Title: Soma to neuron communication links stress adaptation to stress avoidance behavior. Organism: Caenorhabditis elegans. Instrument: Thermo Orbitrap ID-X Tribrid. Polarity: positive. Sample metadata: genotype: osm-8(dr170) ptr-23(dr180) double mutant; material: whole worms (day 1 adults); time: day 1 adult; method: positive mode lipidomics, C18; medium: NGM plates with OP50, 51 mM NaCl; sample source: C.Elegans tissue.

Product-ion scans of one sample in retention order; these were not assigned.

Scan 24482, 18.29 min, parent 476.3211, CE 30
m/z (Th)	INTENSITY
54.9208	35
59.0603	79
88.1119	100
102.1277	43
116.9262	34
193.8235	33
218.0756	36
281.7573	36
369.9843	31
433.7854	37

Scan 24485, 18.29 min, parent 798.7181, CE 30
m/z (Th)	INTENSITY
132.8640	38
184.0742	100
649.4034	44
662.0952	37

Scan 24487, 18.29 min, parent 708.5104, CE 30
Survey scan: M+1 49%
m/z (Th)	INTENSITY
88.1120	36
118.0242	18
495.2635	100
527.0623	17
551.3260	88
552.3351	18
607.3955	94
626.2794	19
663.4531	48

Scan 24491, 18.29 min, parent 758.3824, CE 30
m/z (Th)	INTENSITY
90.0719	51
102.1273	67
184.0743	69
368.0824	54
510.9696	50
617.5557	54
675.6161	100
676.6203	61

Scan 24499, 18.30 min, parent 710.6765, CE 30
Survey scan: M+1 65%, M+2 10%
m/z (Th)	INTENSITY
88.1119	100
89.1153	10
178.0069	7
250.2529	14
344.3351	7

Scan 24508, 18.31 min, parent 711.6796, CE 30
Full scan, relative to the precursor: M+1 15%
m/z (Th)	INTENSITY
88.1119	100
193.9479	32
237.8593	26
237.8895	22
250.2540	64
387.9629	24
502.9548	24

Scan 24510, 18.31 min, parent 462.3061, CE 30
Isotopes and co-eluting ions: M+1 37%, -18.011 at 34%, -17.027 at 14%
m/z (Th)	INTENSITY
59.0603	40
88.1120	100
99.0439	21
102.1277	43

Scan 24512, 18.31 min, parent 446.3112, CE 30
m/z (Th)	INTENSITY
80.1112	16
88.1116	100
102.1276	29
130.0962	18

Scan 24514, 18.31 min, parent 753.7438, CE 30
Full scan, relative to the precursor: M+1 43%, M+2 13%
m/z (Th)	INTENSITY
102.1277	100
103.1313	23
148.8800	19
193.0840	19
430.8073	21
674.6089	78
696.5884	29

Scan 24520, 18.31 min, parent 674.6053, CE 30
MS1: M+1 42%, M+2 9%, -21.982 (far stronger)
m/z (Th)	INTENSITY
88.1114	97
102.1272	61
184.0728	100
305.2051	62
538.1160	59
614.0167	58

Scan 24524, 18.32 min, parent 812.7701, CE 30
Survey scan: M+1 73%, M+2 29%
m/z (Th)	INTENSITY
88.1119	100
184.0735	11
442.7298	4

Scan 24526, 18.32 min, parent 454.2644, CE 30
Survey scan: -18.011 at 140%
m/z (Th)	INTENSITY
88.1120	100
98.8616	49
99.9251	51
130.9185	54
132.9923	47

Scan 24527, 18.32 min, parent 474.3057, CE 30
m/z (Th)	INTENSITY
59.0603	28
69.9671	20
88.1117	100
102.1278	37

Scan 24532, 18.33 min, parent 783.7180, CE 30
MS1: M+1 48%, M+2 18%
m/z (Th)	INTENSITY
89.3233	46
91.1423	42
177.6987	43
184.0737	100
203.0376	53
261.3672	49
261.4408	45
573.0475	51

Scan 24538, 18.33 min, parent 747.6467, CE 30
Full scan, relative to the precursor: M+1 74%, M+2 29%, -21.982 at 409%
m/z (Th)	INTENSITY
83.0724	6
94.5045	2
240.4467	2
537.5953	2
747.6465	100

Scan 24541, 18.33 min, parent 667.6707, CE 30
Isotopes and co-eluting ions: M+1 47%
m/z (Th)	INTENSITY
221.0038	37
250.2517	87
251.2359	46
268.2637	83
269.2665	100
286.2764	55
287.2787	44
348.9428	41
383.3169	47
516.7012	36
630.0862	42
649.6279	56

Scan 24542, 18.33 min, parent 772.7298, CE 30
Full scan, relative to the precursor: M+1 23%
m/z (Th)	INTENSITY
82.0583	26
88.1119	25
141.8206	23
184.0739	100
511.0106	21

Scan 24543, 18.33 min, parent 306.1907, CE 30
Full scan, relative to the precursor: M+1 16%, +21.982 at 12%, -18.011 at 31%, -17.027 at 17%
m/z (Th)	INTENSITY
61.4279	92
64.4443	80
64.6784	92
94.1860	100
149.1569	86
212.6748	91
224.3498	87

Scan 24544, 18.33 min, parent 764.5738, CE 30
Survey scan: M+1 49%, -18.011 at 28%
m/z (Th)	INTENSITY
102.1275	100
328.4837	6
329.4729	5
423.3608	5
568.6133	5

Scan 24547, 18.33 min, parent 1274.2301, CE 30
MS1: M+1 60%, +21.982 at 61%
m/z (Th)	INTENSITY
137.1469	82
145.9051	84
184.0750	88
468.1835	89
921.6174	100

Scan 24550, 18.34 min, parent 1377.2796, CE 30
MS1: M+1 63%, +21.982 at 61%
m/z (Th)	INTENSITY
184.0726	100
276.1269	92
368.3500	87
373.8783	95
1187.8236	98

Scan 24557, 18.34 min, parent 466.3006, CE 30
m/z (Th)	INTENSITY
68.5572	41
74.5252	52
80.4152	47
88.1124	100
88.7975	39

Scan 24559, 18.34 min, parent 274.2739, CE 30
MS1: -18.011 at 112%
m/z (Th)	INTENSITY
78.9496	9
228.1028	9
266.8825	9
274.2750	100

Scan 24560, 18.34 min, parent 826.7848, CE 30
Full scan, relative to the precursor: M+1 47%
m/z (Th)	INTENSITY
102.1271	37
184.0736	14
201.1951	8
238.2533	22
239.2573	11
250.2522	100
251.2566	94
252.2610	25
281.0238	7
645.6431	9
646.6442	38
648.6630	16
664.6437	8

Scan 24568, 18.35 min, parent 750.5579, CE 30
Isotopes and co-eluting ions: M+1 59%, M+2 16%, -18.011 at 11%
m/z (Th)	INTENSITY
88.1119	100

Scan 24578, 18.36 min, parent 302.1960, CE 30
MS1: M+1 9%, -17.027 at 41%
m/z (Th)	INTENSITY
79.6074	86
88.1123	97
101.3615	92
137.5367	79
143.1596	100

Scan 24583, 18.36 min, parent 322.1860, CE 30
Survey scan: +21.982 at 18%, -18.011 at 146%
m/z (Th)	INTENSITY
51.6462	100
57.6396	86
59.6137	83
64.9119	79
281.2488	87

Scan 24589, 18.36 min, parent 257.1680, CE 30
m/z (Th)	INTENSITY
87.1084	13
119.8567	15
257.1687	100

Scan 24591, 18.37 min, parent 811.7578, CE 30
m/z (Th)	INTENSITY
88.1121	100
184.0745	60
222.1271	28
276.8400	33
559.5779	30

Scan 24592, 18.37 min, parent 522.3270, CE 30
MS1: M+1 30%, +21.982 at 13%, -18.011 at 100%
m/z (Th)	INTENSITY
59.0603	36
67.0814	34
88.1118	100
276.8135	35
283.7923	33
290.9821	33

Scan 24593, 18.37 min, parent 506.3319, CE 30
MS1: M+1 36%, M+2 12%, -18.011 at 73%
m/z (Th)	INTENSITY
76.0114	12
88.1118	100
191.5878	14
207.7306	13
280.0093	14

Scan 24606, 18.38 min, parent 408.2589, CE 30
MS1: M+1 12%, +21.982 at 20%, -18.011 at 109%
m/z (Th)	INTENSITY
88.1117	100
133.0857	56
209.2451	54
304.9497	53

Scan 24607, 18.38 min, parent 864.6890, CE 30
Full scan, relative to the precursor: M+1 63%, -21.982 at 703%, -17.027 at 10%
m/z (Th)	INTENSITY
96.0773	6
184.0732	2
582.9288	1
727.8896	1
864.6879	100

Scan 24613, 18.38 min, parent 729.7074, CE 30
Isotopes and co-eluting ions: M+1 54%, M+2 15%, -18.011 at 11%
m/z (Th)	INTENSITY
126.9901	63
313.8666	54
339.2895	78
342.1121	69
666.6440	100

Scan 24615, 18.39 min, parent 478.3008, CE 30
m/z (Th)	INTENSITY
88.1118	100

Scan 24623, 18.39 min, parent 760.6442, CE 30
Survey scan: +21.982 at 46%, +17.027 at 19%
m/z (Th)	INTENSITY
86.2664	42
94.1759	35
184.0723	100
348.0832	43
703.6234	41

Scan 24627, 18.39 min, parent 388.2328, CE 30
m/z (Th)	INTENSITY
88.1119	100
95.0605	12
102.1272	18
273.8383	13

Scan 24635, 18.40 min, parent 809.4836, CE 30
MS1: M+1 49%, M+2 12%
m/z (Th)	INTENSITY
89.9431	6
184.0743	13
274.8486	4
323.9052	5
437.0779	4
509.2006	8
809.4799	100

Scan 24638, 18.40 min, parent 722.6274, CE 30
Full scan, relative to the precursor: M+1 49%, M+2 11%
m/z (Th)	INTENSITY
130.8896	42
196.9206	42
262.0910	39
422.3361	40
423.3383	100
424.3490	68
435.8210	45
602.5251	52
603.5303	72

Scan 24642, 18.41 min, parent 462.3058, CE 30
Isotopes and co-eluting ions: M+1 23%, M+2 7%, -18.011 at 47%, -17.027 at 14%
m/z (Th)	INTENSITY
59.0603	46
77.1172	25
88.1121	100
102.1275	58
109.5520	31

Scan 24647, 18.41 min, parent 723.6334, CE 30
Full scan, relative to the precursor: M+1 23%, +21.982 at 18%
m/z (Th)	INTENSITY
88.4158	92
123.7141	90
168.0058	81
179.3329	82
369.7900	95
567.1257	100

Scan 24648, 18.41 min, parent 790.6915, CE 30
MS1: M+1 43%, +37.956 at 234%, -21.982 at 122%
m/z (Th)	INTENSITY
88.1123	69
89.0592	28
133.0858	37
184.0736	100
649.6147	92

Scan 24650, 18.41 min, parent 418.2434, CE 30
m/z (Th)	INTENSITY
59.0604	37
88.1120	100
102.1274	42
206.2214	21

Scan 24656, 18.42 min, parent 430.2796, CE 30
m/z (Th)	INTENSITY
79.8732	18
88.1118	100
102.1274	23
130.8478	16

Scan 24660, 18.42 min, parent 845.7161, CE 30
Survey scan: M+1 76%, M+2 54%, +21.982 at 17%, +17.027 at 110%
m/z (Th)	INTENSITY
102.1291	7
111.9296	7
184.0727	100
229.1111	7
251.2553	8
363.9765	9
376.1055	8
421.1736	7
440.2172	9
529.6694	8
570.1831	7

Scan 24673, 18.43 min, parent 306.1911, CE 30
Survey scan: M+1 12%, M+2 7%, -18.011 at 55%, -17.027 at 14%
m/z (Th)	INTENSITY
60.9471	92
89.8739	93
205.1619	92
213.0558	100
298.7763	95

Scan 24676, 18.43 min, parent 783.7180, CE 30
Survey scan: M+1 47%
m/z (Th)	INTENSITY
104.1458	30
184.0740	100
256.7094	29
656.2603	32

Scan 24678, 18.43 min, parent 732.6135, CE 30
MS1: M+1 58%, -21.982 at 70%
m/z (Th)	INTENSITY
85.0654	41
89.0596	98
107.0860	61
123.1175	50
133.0863	63
184.0727	47
235.1260	42
329.8509	46
386.3472	46
419.3173	59
437.3637	100
591.5574	60
613.5183	81

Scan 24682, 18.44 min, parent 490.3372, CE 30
m/z (Th)	INTENSITY
59.0602	26
88.1121	100
255.0638	18
270.9462	18

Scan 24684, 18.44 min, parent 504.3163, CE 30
m/z (Th)	INTENSITY
59.0603	26
88.1116	100
102.1275	23
278.1715	17

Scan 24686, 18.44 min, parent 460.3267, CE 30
m/z (Th)	INTENSITY
58.9284	30
59.0601	47
74.0965	39
88.1121	94
102.1275	65
119.0852	76
159.0654	100
209.9763	26
383.3143	67
